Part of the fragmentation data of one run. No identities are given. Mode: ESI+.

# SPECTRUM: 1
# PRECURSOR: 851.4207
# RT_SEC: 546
783.433:100
784.439:44
785.433:14
555.217:8
355.062:4
786.437:3
851.417:3
556.227:3
223.045:2
359.018:2

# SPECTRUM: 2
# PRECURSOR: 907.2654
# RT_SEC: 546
429.083:100
355.060:99
239.078:59
359.018:51
299.050:39
221.067:35
783.431:34
225.025:30
356.064:30
430.082:25
300.050:25
431.082:24
357.060:23
360.019:22
535.431:18
341.005:18
167.031:18
281.037:16

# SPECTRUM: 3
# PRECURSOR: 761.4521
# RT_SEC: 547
535.431:100
536.434:36
761.449:16
325.225:15
551.247:11
537.436:6
285.231:3
230.976:3
326.228:3
552.255:2
248.990:2

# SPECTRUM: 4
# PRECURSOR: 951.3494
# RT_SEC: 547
783.432:100
784.436:43
785.430:14
555.217:7
355.062:5
429.080:5
786.434:4
299.047:2

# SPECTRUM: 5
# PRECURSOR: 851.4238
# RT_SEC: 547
783.434:100
784.437:38
785.436:16
555.222:11
556.228:4
355.066:3
786.445:2
356.065:2

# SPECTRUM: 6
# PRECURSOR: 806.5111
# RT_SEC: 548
535.433:100
761.451:44
536.435:33
804.578:17
762.449:17
551.250:13
325.224:11
641.434:8
537.441:8
803.618:5
552.254:5
763.447:4
553.247:4
326.229:4
642.447:3
581.242:3
533.235:3
538.442:2

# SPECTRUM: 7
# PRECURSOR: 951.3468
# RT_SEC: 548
783.435:100
784.436:41
785.435:13
555.219:7
786.437:6
785.555:6
355.055:4
299.050:3
167.033:2
359.018:2
949.730:2

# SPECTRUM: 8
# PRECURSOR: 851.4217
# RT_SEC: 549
783.435:100
784.436:43
785.437:15
785.553:10
555.218:7
786.441:5
355.058:5
786.552:5
429.088:4
371.091:3
359.018:3
556.232:3
851.433:2
352.791:2
329.018:2
544.636:2

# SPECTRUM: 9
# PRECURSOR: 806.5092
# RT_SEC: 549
535.430:100
536.437:48
761.453:36
762.454:18
551.249:17
804.580:17
763.451:10
326.222:9
552.244:5
325.224:5
226.932:4
803.607:4
577.445:3
581.238:3
764.452:3
689.478:3
147.097:3
285.224:3

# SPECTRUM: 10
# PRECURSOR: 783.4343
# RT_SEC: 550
783.433:100
555.219:27
556.225:8
557.221:3
270.970:2
273.166:2
781.189:2
561.451:2
329.020:2
284.798:1
231.153:1
135.089:1
288.980:1
230.977:1
249.168:1

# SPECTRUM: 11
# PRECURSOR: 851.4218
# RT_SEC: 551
783.431:100
784.440:49
785.560:36
786.567:18
785.434:12
787.570:10
555.220:7
355.067:5
341.014:4
371.094:4
216.909:4
765.486:4
359.014:4
557.216:4
556.212:3
288.814:3
430.080:3
115.937:3

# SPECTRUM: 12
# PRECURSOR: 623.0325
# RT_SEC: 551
623.032:100
540.003:79
477.984:36
558.015:28
475.988:22
393.963:21
455.982:18
541.005:13
413.969:12
415.966:11
331.941:11
351.950:9
395.960:6
457.981:6
353.947:5
290.913:5
237.063:5
391.967:4

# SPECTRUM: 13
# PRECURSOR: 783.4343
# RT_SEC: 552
783.434:100
555.221:27
556.225:8
781.189:5
561.448:5
557.230:3
270.971:3
273.168:2
533.235:1
147.091:1
352.784:1
329.015:1
562.447:1
342.766:1
556.156:1
288.983:1
558.215:1
781.518:1

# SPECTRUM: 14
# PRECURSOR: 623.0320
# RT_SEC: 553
540.003:100
623.032:99
477.985:33
558.014:30
393.965:21
455.983:20
475.988:19
413.968:16
415.967:14
331.943:10
351.952:10
541.008:9
457.979:7
289.933:6
237.061:5
290.914:5
311.939:5
373.958:5

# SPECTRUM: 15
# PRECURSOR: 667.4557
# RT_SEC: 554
667.456:100
439.242:14
391.236:11
359.020:10
622.033:8
90.944:6
299.049:5
158.936:5
341.005:5
284.797:5
162.884:4
311.285:4
147.041:3
392.238:3
497.272:3

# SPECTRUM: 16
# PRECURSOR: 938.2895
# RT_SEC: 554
355.060:100
237.063:59
371.093:41
359.019:41
299.047:37
356.059:37
429.082:35
238.060:19
430.081:16
372.092:15
357.057:14
284.998:14
445.115:14
281.039:11
223.046:9
446.112:9
341.009:9
361.016:8

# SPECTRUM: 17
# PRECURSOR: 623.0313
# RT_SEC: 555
623.032:100
540.004:88
477.985:38
558.015:35
475.988:23
455.984:17
393.963:16
415.965:13
413.969:13
351.953:10
541.008:8
331.944:8
353.946:6
289.932:5
237.062:5
478.985:5
333.940:5
457.980:4

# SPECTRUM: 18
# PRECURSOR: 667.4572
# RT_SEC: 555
667.456:100
439.239:11
391.241:7
141.027:4
158.938:4
392.239:4
622.025:3
163.012:2
341.015:2
440.250:2
359.031:2
167.901:2
226.929:2
162.886:2
356.057:2

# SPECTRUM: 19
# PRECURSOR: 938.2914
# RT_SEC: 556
355.060:100
237.062:63
371.093:42
359.019:42
299.050:41
356.061:38
429.083:34
357.058:20
430.079:16
281.038:15
431.084:14
284.996:14
238.064:12
372.092:12
341.007:12
445.114:12
373.084:12
769.507:10

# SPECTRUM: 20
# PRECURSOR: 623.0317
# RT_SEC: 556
623.032:100
540.004:83
477.986:40
558.016:32
475.988:25
393.965:23
455.983:17
413.969:13
415.964:12
351.952:12
541.006:9
331.943:8
457.978:8
373.955:6
395.958:5
290.914:5
478.986:4
237.062:4

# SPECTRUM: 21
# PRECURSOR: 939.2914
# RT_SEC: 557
355.060:100
237.063:65
371.091:51
299.049:46
359.018:41
356.062:40
429.085:40
357.059:22
372.093:18
341.007:17
284.996:17
238.063:17
445.113:16
769.502:16
430.083:14
360.019:14
281.039:14
373.087:12

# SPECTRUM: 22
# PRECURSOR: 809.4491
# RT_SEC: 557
809.450:100
581.237:11
555.218:10
535.435:4
582.238:4
762.455:3
806.587:2
556.218:2
557.218:2
141.030:2
807.544:1
218.056:1

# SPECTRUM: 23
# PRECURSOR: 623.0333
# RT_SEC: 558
623.032:100
540.005:100
477.985:42
558.015:31
455.982:23
393.964:20
475.988:18
415.969:16
331.944:12
351.953:10
413.970:10
541.002:10
353.947:8
237.062:7
457.981:6
269.925:6
478.975:5
371.961:5

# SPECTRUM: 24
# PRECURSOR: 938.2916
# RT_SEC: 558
355.060:100
237.063:60
371.093:39
359.021:36
429.083:36
356.061:31
299.049:30
357.058:19
430.084:18
445.115:17
341.007:14
372.095:12
223.045:11
238.062:11
373.089:11
281.038:11
769.506:10
284.996:10

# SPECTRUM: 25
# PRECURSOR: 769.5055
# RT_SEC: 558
769.507:100
465.254:20
467.274:11
466.254:8
715.452:6
163.012:5
107.939:3
468.274:3
445.284:3

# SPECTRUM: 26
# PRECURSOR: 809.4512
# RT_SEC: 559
809.450:100
581.235:13
555.219:10
806.581:3
582.251:3
535.430:2
355.057:2
583.235:1
270.975:1
556.221:1
805.573:1
807.549:1
288.986:1
329.016:1
355.170:1

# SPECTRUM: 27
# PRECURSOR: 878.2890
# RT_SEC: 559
809.450:100
541.124:48
810.451:39
715.456:39
542.121:33
467.096:24
543.119:24
359.044:19
433.066:19
355.061:19
468.099:17
435.066:11
811.451:10
469.095:10
356.060:9
371.091:9
581.239:8
136.971:7

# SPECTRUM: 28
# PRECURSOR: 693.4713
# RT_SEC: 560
693.471:100
465.258:11
391.238:10
392.243:4
466.262:4
163.011:2
141.029:2
691.466:1
369.254:1
609.453:1
483.265:1
559.515:1
226.935:1
311.279:1
409.239:1
103.102:1
106.979:1
124.988:1

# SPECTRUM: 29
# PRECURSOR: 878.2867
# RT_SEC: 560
715.454:100
809.452:68
541.123:33
810.456:33
716.466:19
467.103:19
355.059:16
299.051:14
811.462:14
543.119:13
542.118:12
469.092:11
433.065:10
356.060:9
741.468:8
373.089:7
371.092:7
413.227:7

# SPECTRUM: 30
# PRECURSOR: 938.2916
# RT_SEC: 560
355.061:100
237.062:71
371.092:43
356.061:43
429.082:42
359.020:37
299.049:31
357.058:23
445.114:21
238.064:17
223.047:16
430.085:15
284.994:15
431.083:14
341.007:13
360.017:12
361.017:12
300.050:11

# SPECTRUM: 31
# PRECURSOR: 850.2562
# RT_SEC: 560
715.451:100
355.062:87
299.050:48
371.096:38
356.060:38
359.020:36
716.461:29
223.045:17
284.995:16
430.083:16
360.020:14
429.079:13
415.030:12
357.063:12
372.094:11
693.479:10
341.010:9
717.451:8

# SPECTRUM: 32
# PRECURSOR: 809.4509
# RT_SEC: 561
809.453:100
581.237:12
555.226:10
556.215:4
583.250:3
805.576:3
761.446:2
741.474:2
742.463:2
413.217:2
230.977:2
361.142:2
270.971:2

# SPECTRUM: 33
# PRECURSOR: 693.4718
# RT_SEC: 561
693.471:100
465.255:14
391.238:9
163.013:3
466.261:3
141.028:3
392.239:3
84.995:2
106.979:1
190.883:1
691.462:1
325.203:1
468.259:1
467.257:1
226.933:1
158.936:1
369.253:1
201.142:1

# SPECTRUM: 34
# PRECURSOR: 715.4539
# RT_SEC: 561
715.455:100
487.239:24
413.221:20
347.189:8
488.240:8
465.260:6
414.223:5
431.232:5
273.167:5
348.189:4
130.978:3
432.231:3
712.533:2
417.267:2
713.619:2
274.165:2

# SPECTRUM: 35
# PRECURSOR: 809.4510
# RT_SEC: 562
809.449:100
581.241:11
555.218:6
741.455:6
643.450:5
742.467:5
582.242:5
644.461:4
439.235:2
329.013:2
556.226:2
305.089:2
356.053:2

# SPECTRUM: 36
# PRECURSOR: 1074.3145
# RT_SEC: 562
355.060:100
371.093:54
429.081:46
359.019:41
356.061:33
299.049:32
357.059:21
445.114:18
372.094:18
430.084:16
223.048:15
431.082:15
373.093:14
284.998:11
297.069:10
239.077:10
360.019:8
281.038:8

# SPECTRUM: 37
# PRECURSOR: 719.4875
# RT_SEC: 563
719.488:100
716.457:26
717.466:8
465.260:7
417.249:7
665.432:4
414.224:4
413.220:4
90.944:3
495.253:3
635.474:3
715.494:3
163.088:3
715.445:2

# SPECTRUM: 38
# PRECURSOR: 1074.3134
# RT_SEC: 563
355.061:100
371.093:61
299.051:37
429.083:37
356.061:35
359.020:32
445.113:26
357.060:22
372.095:20
223.045:17
430.083:15
373.088:14
284.996:12
446.113:11
281.038:10
431.079:10
360.020:10
361.016:9

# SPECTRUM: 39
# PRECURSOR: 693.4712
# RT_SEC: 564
693.472:100
465.257:13
391.237:9
141.029:6
635.485:4
216.912:3
637.144:3
691.436:3
223.047:3
190.886:3
691.514:3
311.276:3
237.060:3

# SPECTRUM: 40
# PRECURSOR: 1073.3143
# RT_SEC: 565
355.060:100
371.093:56
356.062:38
429.082:33
299.048:30
359.018:28
430.084:20
372.091:19
357.059:19
445.115:18
281.036:14
431.081:12
223.045:12
360.019:12
341.007:10
373.090:10
300.050:9
284.998:9

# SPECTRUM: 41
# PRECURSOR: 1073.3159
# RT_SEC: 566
355.061:100
371.092:44
429.082:36
356.061:31
299.049:30
359.019:30
445.115:20
357.058:18
372.093:15
430.083:13
373.087:13
284.996:11
223.046:11
360.020:10
341.008:10
281.037:9
431.080:9
297.068:8

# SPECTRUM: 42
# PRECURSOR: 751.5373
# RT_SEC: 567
751.539:100
497.307:14
495.292:12
496.289:4
691.451:4
313.264:4
498.316:2
255.216:2
692.456:2
475.328:2
667.438:2
585.450:2
500.326:1
115.930:1
311.251:1

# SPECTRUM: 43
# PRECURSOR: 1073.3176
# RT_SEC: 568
355.061:100
371.093:47
429.084:36
356.061:35
299.049:30
359.020:30
357.060:19
445.113:18
372.093:15
430.085:15
223.044:12
341.009:11
373.091:11
446.113:10
281.038:9
360.020:9
300.049:9
284.995:8

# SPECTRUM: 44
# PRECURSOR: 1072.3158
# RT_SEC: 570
355.060:100
371.091:50
429.083:37
299.050:32
359.018:31
356.061:30
445.114:20
357.058:19
372.094:15
430.084:15
341.007:13
373.088:11
281.038:11
360.020:11
284.997:10
446.118:9
300.050:9
503.103:7

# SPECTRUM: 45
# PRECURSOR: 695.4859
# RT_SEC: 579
695.488:100
467.274:13
391.238:11
468.279:7
163.009:3
158.941:3
527.274:3
693.471:3
218.901:3
647.448:3
693.573:3
692.497:3
511.340:2

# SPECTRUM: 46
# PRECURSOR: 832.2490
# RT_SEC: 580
355.062:100
299.050:43
239.078:33
356.058:32
359.019:24
221.069:23
429.084:18
415.030:16
281.038:14
357.059:11
225.028:11
360.021:10
300.052:10
373.072:9
358.061:9
284.998:8
147.042:8
430.084:7

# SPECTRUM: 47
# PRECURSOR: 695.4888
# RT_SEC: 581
695.489:100
391.241:11
467.275:11
693.456:8
226.932:7
647.471:7
237.060:6
90.944:6
591.393:6
156.964:6
311.284:5
535.343:5

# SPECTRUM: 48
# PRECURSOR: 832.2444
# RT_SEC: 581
355.060:100
299.051:52
356.061:41
239.079:31
415.030:20
221.067:19
357.058:14
225.026:14
300.049:13
359.026:12
503.106:11
281.035:11
149.020:9
429.082:9
360.017:8
226.939:7
167.030:7
240.080:7

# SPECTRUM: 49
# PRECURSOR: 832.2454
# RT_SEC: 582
355.059:100
239.077:38
299.049:38
356.059:29
359.018:25
415.030:23
357.058:22
221.068:21
167.033:17
281.036:17
429.086:16
341.004:13
416.032:10
240.078:10
301.048:10
149.020:9
226.933:8
225.023:8

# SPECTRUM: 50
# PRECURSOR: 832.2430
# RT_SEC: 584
355.061:100
299.049:48
239.078:41
356.063:39
357.060:23
415.032:21
429.086:21
359.018:20
221.066:20
281.039:17
149.021:16
284.996:15
225.025:13
300.048:12
240.076:11
416.033:11
503.106:10
167.031:10

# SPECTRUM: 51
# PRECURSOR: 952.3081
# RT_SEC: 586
237.062:100
541.115:61
467.100:24
433.068:15
355.055:14
542.120:13
238.064:13
239.057:11
543.119:11
615.136:11
430.077:7
616.146:7
163.037:7
297.077:7
507.087:7
359.048:7
240.056:6
435.064:6

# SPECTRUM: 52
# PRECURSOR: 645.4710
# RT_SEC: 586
645.472:100
417.256:8
391.236:8
418.254:4
643.447:4
141.029:3
181.024:2
643.583:2
164.016:2
643.522:2
226.937:2
200.936:2
348.995:2
586.976:2

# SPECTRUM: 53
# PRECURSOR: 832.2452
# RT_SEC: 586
355.061:100
239.078:41
299.049:41
356.059:33
415.034:19
281.037:18
357.058:18
221.069:18
667.450:17
300.050:16
149.020:12
341.011:10
240.079:10
167.033:10
429.083:9
359.016:9
416.034:9
225.027:7

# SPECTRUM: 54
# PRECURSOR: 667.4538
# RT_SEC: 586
667.452:100
439.237:31
413.221:22
440.242:11
273.166:6
226.933:5
158.941:4
359.025:4
223.046:4
414.223:4
299.184:4
300.187:3
417.264:3
622.025:3
311.282:3
664.475:3
355.063:3
224.048:2

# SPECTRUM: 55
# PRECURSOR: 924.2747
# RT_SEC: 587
355.061:100
356.062:41
429.082:39
299.052:37
371.095:32
359.019:30
357.058:27
223.046:23
373.084:20
445.114:20
372.090:18
284.994:17
360.021:15
446.114:15
431.082:15
430.084:13
266.989:12
281.040:11

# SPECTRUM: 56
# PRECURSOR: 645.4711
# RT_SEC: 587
645.471:100
417.255:13
643.599:10
418.260:7
391.241:5
587.551:4
419.264:4

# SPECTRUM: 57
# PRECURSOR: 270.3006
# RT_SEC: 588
270.300:100
186.201:35
226.235:10
227.237:5

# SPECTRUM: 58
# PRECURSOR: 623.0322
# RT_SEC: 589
623.031:100
540.003:90
477.985:29
393.965:24
558.013:24
475.991:20
455.982:20
413.967:20
415.965:17
541.012:15
331.942:8
287.933:7
311.934:5
289.935:5
620.425:5
457.983:5
373.954:4
353.949:4

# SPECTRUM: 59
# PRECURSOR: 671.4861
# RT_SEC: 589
671.488:100
443.271:11
391.237:9
163.013:6
225.028:4
669.330:3
668.449:3
299.061:2
437.192:2
444.276:2
587.473:2
409.248:2
226.935:2
355.074:2
668.638:2

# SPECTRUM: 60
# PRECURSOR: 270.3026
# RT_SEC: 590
270.301:100
186.201:27
226.234:26
268.248:5
187.204:5

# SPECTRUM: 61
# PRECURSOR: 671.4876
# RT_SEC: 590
671.488:100
443.267:10
391.236:6
444.262:3
437.186:2
669.405:2
301.201:2
392.239:2
669.570:2

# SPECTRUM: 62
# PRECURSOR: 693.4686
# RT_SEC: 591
693.469:100
465.254:26
413.222:21
273.163:6
466.257:6
237.064:5
325.204:5
158.940:4
226.934:4
591.358:4
414.226:3
187.014:3
560.136:3
216.905:3
562.468:3
648.409:3
160.994:3
691.529:3

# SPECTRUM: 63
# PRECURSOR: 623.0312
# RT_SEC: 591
623.031:100
540.003:86
477.985:26
558.017:26
455.986:24
393.961:19
475.989:18
413.968:15
415.968:13
331.944:11
351.949:8
353.951:7
541.008:7
290.910:6
621.405:6
311.936:6
391.979:6
434.958:5

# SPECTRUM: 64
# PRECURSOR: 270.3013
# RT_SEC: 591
270.301:100
186.201:41
226.237:14
102.097:5
227.244:5

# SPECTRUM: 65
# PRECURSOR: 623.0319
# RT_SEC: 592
623.032:100
540.005:91
477.987:36
558.010:26
475.990:20
393.963:11
455.981:11
413.972:10
331.946:9
289.928:9
415.969:9
373.959:8
287.935:7
395.971:6
274.931:6
478.986:6
329.948:6
541.001:6

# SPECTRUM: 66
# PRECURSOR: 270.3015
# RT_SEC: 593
270.301:100
186.203:35
226.233:17
268.253:10
184.867:5
227.240:5

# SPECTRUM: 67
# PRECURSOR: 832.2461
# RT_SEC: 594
355.061:100
299.049:48
356.062:37
239.078:36
359.019:21
281.037:20
221.066:19
429.084:16
357.061:16
300.050:15
415.032:14
225.025:14
149.019:13
167.033:11
284.997:10
503.102:9
341.008:8
240.080:8

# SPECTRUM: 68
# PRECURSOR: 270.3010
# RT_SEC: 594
270.302:100
186.202:26
226.235:16
102.097:11
227.237:8
184.189:5
97.067:4
254.231:4
134.975:4
268.252:4

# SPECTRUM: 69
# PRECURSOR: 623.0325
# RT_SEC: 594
623.033:100
540.007:84
477.986:33
393.961:17
558.016:16
331.941:13
475.992:12
455.982:11
351.951:11
541.009:8
287.934:8
291.924:8
413.967:7
621.421:7
415.973:7
493.997:6
353.945:6
457.974:6

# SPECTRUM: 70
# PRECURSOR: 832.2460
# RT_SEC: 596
355.061:100
299.049:45
356.061:43
239.078:40
359.019:23
357.061:23
281.038:22
221.066:18
225.026:16
415.029:15
429.083:13
300.049:13
149.021:13
167.031:11
240.079:9
284.999:9
147.040:8
301.047:8

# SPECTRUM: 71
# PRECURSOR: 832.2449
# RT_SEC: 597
355.061:100
299.048:52
356.063:43
239.079:43
359.019:24
221.067:21
281.038:21
415.032:20
357.058:20
429.085:19
149.020:17
300.048:16
225.025:15
167.032:15
284.996:10
147.040:10
416.032:9
430.084:9

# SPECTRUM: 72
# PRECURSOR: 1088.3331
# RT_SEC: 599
355.061:100
237.063:72
299.051:47
371.092:47
356.064:38
359.020:38
429.082:31
372.097:20
357.061:18
430.086:16
445.112:16
341.011:15
431.079:15
361.018:11
300.049:11
297.070:10
373.087:10
239.075:10

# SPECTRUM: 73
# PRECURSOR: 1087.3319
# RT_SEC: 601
355.061:100
237.063:51
429.083:39
299.049:35
371.094:35
356.060:32
359.019:26
357.057:21
430.084:15
372.098:14
373.084:13
284.998:13
238.063:12
239.072:12
431.080:11
446.112:11
445.114:11
341.010:11

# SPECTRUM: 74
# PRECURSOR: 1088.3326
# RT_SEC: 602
355.060:100
237.063:70
371.093:50
429.084:48
299.050:41
359.020:39
356.060:37
445.117:22
430.083:22
372.095:20
357.059:18
431.080:18
284.996:13
239.072:12
225.026:12
373.090:11
223.045:11
281.038:11

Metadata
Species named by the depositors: Rivulariaceae
Acquired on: maXis
Preparation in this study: Cyanobacteria extracts and SPE fractions; UltiMate 3000 UPLC, Kinetex 1.7 um C18 column (50x2.1 mm), maXis Impact HD Q-TOF, ESI.
Run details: method: C18 reversed phase LC-MS/MS, maXis Q-TOF, ESI
Title: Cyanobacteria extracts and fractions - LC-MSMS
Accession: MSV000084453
